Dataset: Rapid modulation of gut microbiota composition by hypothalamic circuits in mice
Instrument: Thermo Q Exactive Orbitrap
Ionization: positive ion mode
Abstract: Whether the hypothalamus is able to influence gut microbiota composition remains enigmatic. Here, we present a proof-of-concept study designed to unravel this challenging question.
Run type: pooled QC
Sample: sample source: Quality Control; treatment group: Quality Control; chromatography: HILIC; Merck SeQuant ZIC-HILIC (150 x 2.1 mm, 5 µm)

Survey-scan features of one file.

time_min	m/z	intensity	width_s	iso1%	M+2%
12.77	140.0107	9.8e4	13	-	-
12.82	234.1083	7.0e5	13	-	-
12.82	314.1231	5.4e5	13	-	-
12.82	276.1188	4.2e5	13	-	-
12.82	113.1074	2.2e5	19	-	-
12.87	522.2029	6.7e5	13	-	-
12.87	386.1851	7.3e4	16	-	-
12.93	177.0869	1.2e6	13	-	-
12.93	169.0971	1.2e6	26	9	-
12.93	190.1437	1.3e5	77	-	-
12.93	372.1872	1.2e5	13	-	-
12.93	133.0991	9.0e4	38	-	-
12.93	659.3863	6.3e4	22	-	-
12.93	86.0236	4.8e4	45	-	-
12.98	122.0844	1.9e6	99	-	-
12.98	218.1134	1.8e6	13	-	-
12.98	207.0975	1.2e6	22	-	-
12.98	122.0964	1.2e6	99	-	-
12.98	111.0442	1.2e6	13	-	-
12.98	266.1595	9.9e5	16	8	-
12.98	126.0550	7.1e5	26	-	-
12.98	114.0711	7.1e5	13	14	-
12.98	148.0968	6.2e5	19	-	-
12.98	700.4600	5.1e5	13	34	-
12.98	76.0757	4.2e5	99	-	-
12.98	114.0726	4.0e5	51	-	-
12.98	152.0705	3.1e5	38	-	-
12.98	180.1019	2.7e5	13	-	-
12.98	215.1389	2.0e5	13	-	-
12.98	190.1073	1.9e5	19	-	-
12.98	231.1701	1.8e5	16	-	-
12.98	106.0685	1.6e5	35	-	-
12.98	136.0756	1.6e5	275	-	-
12.98	252.1440	1.3e5	19	-	-
12.98	143.1179	1.3e5	112	-	-
12.98	114.1276	1.3e5	22	-	-
12.98	160.1332	1.1e5	115	-	-
12.98	114.0758	1.1e5	54	-	-
12.98	118.0654	9.8e4	32	-	-
12.98	142.0612	8.1e4	90	-	-
12.98	90.0588	7.6e4	26	-	-
12.98	195.1128	7.5e4	51	-	-
12.98	178.1056	7.1e4	13	-	-
12.98	188.1281	6.9e4	38	-	-
12.98	199.1077	6.7e4	26	-	-
12.98	181.0971	6.4e4	32	-	-
12.98	138.0550	6.3e4	16	-	-
12.98	93.0651	5.9e4	48	-	-
12.98	182.0303	5.5e4	54	-	-
12.98	73.0842	5.3e4	29	-	-
12.98	87.0999	5.3e4	51	-	-
12.98	124.0869	5.1e4	64	-	-
12.98	380.3265	5.0e4	45	-	-
12.98	158.0679	4.9e4	29	-	-
12.98	170.1174	4.8e4	26	-	-
12.98	210.1235	4.6e4	32	-	-
12.98	377.2987	4.1e4	29	-	-
13.03	358.2081	4.8e5	13	-	-
13.03	350.7335	4.4e5	16	-	-
13.03	343.2086	2.1e5	16	-	-
13.03	421.2553	8.0e4	13	-	-
13.09	258.1099	7.7e5	13	-	-
13.09	439.2661	3.9e5	19	-	-
13.09	517.7743	2.9e5	13	-	-
13.09	235.0923	2.4e5	22	-	-
13.09	278.1345	1.9e5	10	-	-
13.09	415.1927	1.5e5	16	-	-
13.09	414.1976	7.8e4	13	-	-
13.09	150.0773	7.2e4	35	-	-
13.09	335.1559	6.9e4	29	-	-
13.09	132.1128	5.6e4	38	-	-
13.09	204.1231	5.2e4	35	-	-
13.09	202.1550	4.7e4	29	-	-
13.09	158.0963	4.1e4	42	-	-
13.14	114.0628	7.2e5	39	-	-
13.14	114.0986	3.2e5	32	-	-
13.14	319.1609	1.5e5	13	-	-
13.14	319.1246	1.1e5	16	-	-
13.14	78.0460	7.9e4	19	-	-
13.14	373.3136	4.6e4	38	-	-
13.19	123.0552	1.3e6	58	-	-
13.19	227.1250	1.1e6	67	-	-
13.19	67.0418	4.9e5	45	-	-
13.19	204.0978	4.4e5	16	-	-
13.19	430.3023	2.3e5	16	-	-
13.19	469.2766	1.5e5	13	-	-
13.19	352.2958	8.2e4	70	-	-
13.19	194.0481	6.0e4	32	-	-
13.19	406.2939	4.4e4	19	-	-
13.25	100.0757	1.7e6	38	-	-
13.25	141.1134	9.9e5	39	-	-
13.25	114.0620	9.4e5	35	-	-
13.25	248.1238	7.8e5	10	-	-
13.25	373.2806	5.1e5	29	23	-
13.25	401.2867	2.9e5	13	-	-
13.25	142.9480	2.0e5	29	-	-
13.25	375.2235	2.0e5	13	-	-
13.25	187.1441	1.2e5	32	-	-
13.25	434.7797	1.1e5	16	-	-
13.25	224.1130	1.1e5	23	-	-
13.25	484.3241	1.0e5	13	-	-
13.25	130.1086	8.1e4	211	-	-
13.25	444.3176	6.8e4	13	-	-
13.25	141.9583	5.8e4	22	-	-
13.25	68.0497	5.6e4	19	-	-
13.25	181.9882	5.4e4	48	-	-
13.25	167.0127	5.4e4	26	-	-
13.25	131.1292	5.2e4	23	-	-
13.25	138.0663	4.4e4	38	-	-
13.35	83.0805	2.4e5	64	-	-
13.41	115.0724	1.2e5	77	-	-
13.46	64.5264	1.7e6	16	-	-
13.46	184.0732	1.7e6	16	-	-
13.46	98.9834	7.2e5	13	-	-
13.46	71.0725	3.7e5	13	-	-
13.46	443.5892	1.1e5	16	-	-
13.51	258.2229	9.6e5	16	-	-
13.51	371.1687	6.9e5	19	-	-
13.51	131.0814	4.8e5	23	-	-
13.51	117.0657	3.4e5	23	-	-
13.51	166.0264	2.3e5	13	-	-
13.51	387.2963	2.0e5	16	-	-
13.51	591.3495	1.8e5	16	-	-
13.51	221.0181	1.3e5	16	-	-
13.51	173.1285	1.1e5	29	-	-
13.51	242.1492	9.7e4	29	-	-
13.51	409.3136	8.8e4	61	-	-
13.51	105.1103	7.8e4	39	-	-
13.51	92.0369	5.5e4	55	-	-
13.57	281.0954	8.5e5	19	-	-
13.57	308.0902	8.3e5	19	-	-
13.57	382.2259	7.9e5	13	-	-
13.57	266.1597	5.5e5	19	-	-
13.57	224.0116	1.2e5	39	-	-
13.62	82.0481	8.4e5	67	-	-
13.62	163.0713	7.4e5	13	-	-
13.62	368.2288	5.2e5	13	-	-
13.62	138.1025	5.0e5	13	-	-
13.62	515.3548	3.7e5	13	-	-
13.62	425.3365	7.4e4	58	-	-
13.62	114.0777	7.4e4	99	-	-
13.62	373.3138	6.5e4	42	-	-
13.62	68.0496	5.8e4	51	-	-
13.68	275.1346	1.2e6	10	-	-
13.68	387.2709	6.5e5	13	22	-
13.68	83.0577	4.3e5	29	-	-
13.68	114.0338	3.2e5	64	-	-
13.68	608.0883	3.0e5	10	-	-
13.68	456.3177	3.0e5	23	24	-
13.68	625.1148	2.6e5	13	-	-
13.68	532.3182	1.0e5	13	-	-
13.68	233.1064	9.5e4	32	-	-
13.68	176.1030	9.1e4	54	-	-
13.68	344.2275	8.9e4	99	-	-
13.68	81.0253	5.9e4	266	-	-
13.68	321.1400	5.5e4	19	-	-
13.68	406.2944	4.5e4	42	-	-
13.73	542.0682	1.7e5	16	-	-
13.73	348.0699	1.1e5	70	-	-
13.73	182.0924	1.0e5	32	-	-
13.73	166.0802	9.0e4	22	-	-
13.73	114.0788	8.4e4	51	-	-
13.73	185.1284	4.3e4	26	-	-
13.73	256.1751	4.0e4	32	-	-
13.73	183.9886	3.6e4	22	-	-
13.78	100.0757	1.7e6	64	-	-
13.78	74.0965	1.5e6	128	-	-
13.78	141.1134	9.0e5	401	-	-
13.78	261.1190	8.5e5	13	-	-
13.78	220.0926	4.6e5	13	-	-
13.78	372.2237	3.4e5	16	-	-
13.78	142.0264	3.2e5	35	-	-
13.78	157.0607	2.8e5	58	-	-
13.78	204.0866	2.7e5	38	-	-
13.78	283.1010	2.3e5	10	-	-
13.78	324.0588	2.1e5	13	-	-
13.78	430.3020	1.6e5	22	-	-
13.78	517.3339	1.5e5	16	-	-
13.78	219.1289	1.5e5	16	-	-
13.78	138.0581	1.2e5	19	-	-
13.78	138.0662	4.2e4	51	-	-
13.84	105.0423	1.9e6	32	-	-
13.84	437.2504	7.9e5	16	18	-
13.84	329.1927	3.1e5	16	-	-
13.84	374.1820	2.9e5	16	-	-
13.84	291.1295	1.0e5	13	-	-
13.84	351.7000	7.0e4	16	-	-
13.84	95.0564	4.3e4	32	-	-
13.84	164.0082	4.3e4	38	-	-
13.84	156.1019	3.9e4	26	-	-
13.89	150.0771	9.9e4	131	-	-
13.89	181.0719	9.5e4	54	-	-
13.89	300.2013	6.8e4	169	-	-
13.89	166.0934	6.2e4	22	-	-
13.89	419.2403	5.4e4	13	-	-
13.89	141.9583	4.2e4	64	-	-
13.94	193.0819	1.6e6	13	-	-
13.94	234.1082	1.3e6	13	-	-
13.94	114.0621	8.8e5	29	-	-
13.94	294.1292	1.6e5	13	-	-
13.94	560.3187	1.5e5	19	-	-
13.94	103.0865	1.3e5	612	-	-
13.94	173.0784	1.2e5	54	-	-
13.94	345.2494	1.0e5	29	-	-
13.94	154.0862	7.4e4	134	-	-
13.94	78.0460	7.4e4	58	-	-
13.94	131.1203	7.3e4	137	-	-
13.94	102.1278	6.3e4	468	-	-
13.94	73.0842	4.4e4	38	-	-
13.94	100.0392	3.7e4	19	-	-
14.00	136.0481	7.3e5	54	-	-
14.00	303.1447	5.2e5	13	-	-
14.00	245.1858	4.8e5	13	-	-
14.00	411.2344	8.2e4	22	-	-
14.00	90.9767	7.9e4	45	-	-
14.00	380.3265	7.1e4	128	-	-
14.00	167.0816	5.9e4	54	-	-
14.05	425.2503	3.6e5	13	-	-
14.05	340.1976	3.5e5	16	-	-
14.05	360.1660	9.8e4	13	-	-
14.05	105.0698	8.8e4	51	-	-
14.05	142.9479	8.5e4	42	-	-
14.05	213.1233	6.6e4	102	-	-
14.05	222.1487	6.5e4	35	-	-
14.05	223.9883	4.9e4	48	-	-
14.05	442.2766	4.4e4	22	-	-
14.05	80.9479	4.2e4	29	-	-
14.05	150.1277	4.1e4	29	-	-
14.05	159.1240	3.9e4	45	-	-
14.10	227.1249	1.5e6	61	-	-
14.10	115.0632	1.4e6	294	-	-
14.10	123.0552	1.0e6	22	-	-
14.10	72.0809	9.0e5	55	-	-
14.10	359.2649	8.4e5	16	17	-
14.10	88.0757	8.1e5	45	6	-
14.10	177.1022	6.9e5	115	-	-
14.10	160.0757	5.2e5	112	10	-
14.10	60.0811	3.2e5	67	-	-
14.10	111.0442	3.1e5	45	-	-
14.10	128.0818	2.8e5	458	-	-
14.10	334.6626	2.5e5	13	-	-
14.10	391.2367	1.9e5	16	-	-
14.10	152.0220	1.1e5	54	-	-
14.10	142.0862	1.1e5	83	-	-
14.10	217.1544	1.1e5	57	-	-
14.10	228.1956	9.2e4	86	-	-
14.10	192.0767	8.1e4	42	-	-
14.10	199.1077	7.6e4	102	-	-
14.10	118.0653	7.4e4	51	-	-
14.10	513.3391	7.3e4	29	-	-
14.10	142.1168	7.3e4	115	-	-
14.10	212.1029	7.1e4	35	-	-
14.10	219.1338	7.1e4	48	-	-
14.10	210.1234	6.8e4	22	-	-
14.10	93.0651	6.3e4	54	-	-
14.10	87.0553	6.3e4	42	-	-
14.10	122.0682	6.2e4	124	-	-
14.10	188.1281	5.2e4	32	-	-
14.10	182.0302	5.1e4	48	-	-
14.10	123.9408	4.8e4	32	-	-
14.10	149.0711	4.4e4	51	-	-
14.10	191.1026	4.4e4	22	-	-
14.10	126.1278	4.2e4	19	-	-
14.10	170.1174	3.4e4	25	-	-
14.16	460.3127	4.4e5	16	-	-
14.16	220.0926	3.6e5	13	-	-
14.16	456.2929	2.7e5	16	-	-
14.16	363.2057	1.8e5	13	-	-
14.16	107.9670	1.5e5	42	-	-
14.16	362.7587	1.0e5	13	-	-
14.16	361.2081	8.0e4	13	-	-
14.16	404.1921	4.8e4	16	-	-
14.16	204.1342	3.7e4	26	-	-
14.21	231.1701	2.2e5	32	-	-
14.21	614.3867	2.0e5	13	-	-
14.21	441.2452	1.2e5	16	-	-
14.21	417.2454	1.2e5	16	-	-
14.21	175.1163	5.7e4	35	-	-
14.21	146.1652	5.5e4	35	-	-
14.21	174.1124	5.0e4	19	-	-
14.21	209.9459	4.6e4	45	-	-
14.26	301.1867	3.5e5	16	-	-
14.26	545.3041	2.1e5	13	-	-
14.26	486.3034	1.1e5	22	-	-
14.26	389.2391	4.7e4	19	-	-
14.26	467.2607	4.7e4	13	-	-
14.26	186.9809	4.5e4	45	-	-
14.32	88.0757	8.4e5	51	-	-
14.32	370.2082	2.3e5	19	-	-
14.32	75.0571	1.4e5	35	-	-
14.32	116.0723	1.2e5	38	-	-
14.32	632.3390	8.5e4	19	-	-
14.32	170.0811	6.2e4	48	-	-
14.32	85.0761	6.0e4	57	-	-
14.32	146.0965	5.4e4	45	-	-
14.32	114.0854	5.1e4	32	-	-
14.32	115.0651	3.6e4	48	-	-
14.37	342.1556	4.5e5	16	-	-
14.37	373.2553	3.1e5	13	-	-
14.37	536.2543	2.3e5	13	-	-
14.37	533.3286	2.3e5	13	-	-
14.37	379.2044	1.6e5	13	-	-
14.37	274.2123	8.1e4	26	-	-
14.42	269.1605	1.1e6	13	-	-
14.42	114.0704	9.2e5	173	-	-
14.42	340.1976	8.4e5	13	-	-
14.42	148.0968	4.0e5	48	-	-
14.42	354.2133	3.4e5	13	-	-
14.42	376.2955	2.8e5	288	-	-
14.42	114.0978	2.5e5	19	-	-
14.42	215.1389	1.9e5	48	-	-
14.42	229.1546	1.6e5	29	-	-
14.42	110.0600	1.2e5	176	-	-
14.42	228.1283	1.2e5	58	-	-
14.42	210.1124	7.0e4	48	-	-
14.42	87.0441	6.5e4	80	-	-
14.42	181.0970	5.3e4	67	-	-
14.42	172.1332	4.4e4	42	-	-
14.48	72.0809	7.1e5	25	-	-
14.48	114.0987	3.1e5	64	-	-
14.48	161.1073	1.8e5	154	-	-
14.48	400.2952	1.1e5	125	-	-
14.48	114.0773	1.0e5	99	-	-
14.48	154.0974	6.5e4	173	-	-
14.48	90.0943	5.9e4	19	-	-
14.48	132.1431	3.8e4	32	-	-
14.53	83.0810	2.3e5	29	-	-
14.53	326.1818	1.5e5	25	-	-
14.53	114.0740	1.3e5	105	-	-
14.53	145.0971	5.2e4	38	-	-
14.58	297.1319	1.4e6	22	10	-
14.58	185.0707	1.1e6	19	-	-
14.58	222.0291	1.0e6	19	-	-
14.58	124.9998	8.5e5	19	-	-
14.58	131.0815	4.1e5	22	-	-
14.58	384.7717	4.0e5	16	41	-
14.58	166.0263	3.6e5	16	-	-
14.58	367.1630	3.3e5	13	-	-
14.58	98.9836	3.0e5	16	-	-
14.58	117.0658	2.1e5	22	-	-
14.58	469.6631	1.8e5	16	36	-
14.58	394.0985	1.5e5	16	-	-
14.58	121.0841	1.5e5	96	-	-
14.58	550.7068	1.5e5	13	-	-
14.58	758.5684	1.4e5	102	-	-
14.58	302.5657	1.1e5	19	-	-
14.58	224.0272	1.0e5	19	-	-
14.58	114.0804	7.3e4	86	-	-
14.58	123.0917	7.3e4	109	-	-
14.58	183.0845	6.8e4	67	-	-
14.58	85.0607	5.7e4	25	-	-
14.58	178.1056	5.5e4	80	-	-
14.58	80.9729	5.5e4	16	-	-
14.64	105.0423	1.1e6	19	-	-
14.64	389.1209	1.1e6	22	10	-
14.64	184.0065	7.5e5	16	-	-
14.64	86.0712	5.6e5	227	-	-
14.64	160.0968	4.5e5	77	9	-
14.64	114.0328	2.8e5	57	-	-
14.64	572.1874	2.5e5	16	-	-
14.64	561.1963	2.0e5	16	-	-
14.64	91.7833	1.5e5	13	-	-
14.64	641.7378	1.4e5	13	-	-
14.64	770.8470	8.3e4	16	-	-
14.64	480.6539	7.8e4	16	-	-
14.64	126.1024	5.7e4	45	-	-
14.64	427.2295	4.9e4	41	-	-
14.64	127.0614	4.5e4	137	-	-
14.64	95.0239	4.1e4	19	-	-
14.69	114.0341	2.9e5	80	-	-
14.69	184.1429	2.3e5	13	-	-
14.69	474.2666	2.3e5	9	-	-
14.69	184.0917	1.6e5	16	-	-
14.69	184.0529	1.5e5	19	-	-
14.69	442.2767	9.1e4	25	-	-
14.69	782.5677	6.7e4	93	-	-
14.74	62.0603	1.9e6	93	-	-
14.74	184.1378	2.6e5	19	-	-
14.74	115.0724	1.2e5	57	-	-
14.74	154.0723	9.3e4	86	-	-
14.74	160.1080	6.7e4	19	-	-
14.74	195.1127	5.4e4	115	-	-
14.74	427.1048	5.4e4	16	-	-
14.74	787.6032	4.6e4	22	-	-
14.74	146.1652	4.6e4	13	-	-
14.79	269.1605	1.1e6	13	-	-
14.79	114.0625	1.0e6	86	-	-
14.79	428.2863	6.5e5	16	26	-
14.79	214.6469	3.8e5	13	-	-
14.79	83.0803	1.9e5	67	-	-
14.79	383.2033	1.1e5	16	-	-
14.79	297.5882	1.0e5	19	-	-
14.79	458.2969	7.5e4	16	-	-
14.79	759.5707	6.3e4	99	-	-
14.79	283.9978	5.2e4	22	-	-
14.79	156.1018	4.2e4	67	-	-
14.85	154.1338	2.1e5	13	-	-
14.85	440.2186	1.8e5	10	-	-
14.85	385.2552	1.7e5	25	-	-
14.85	227.6548	1.3e5	19	-	-
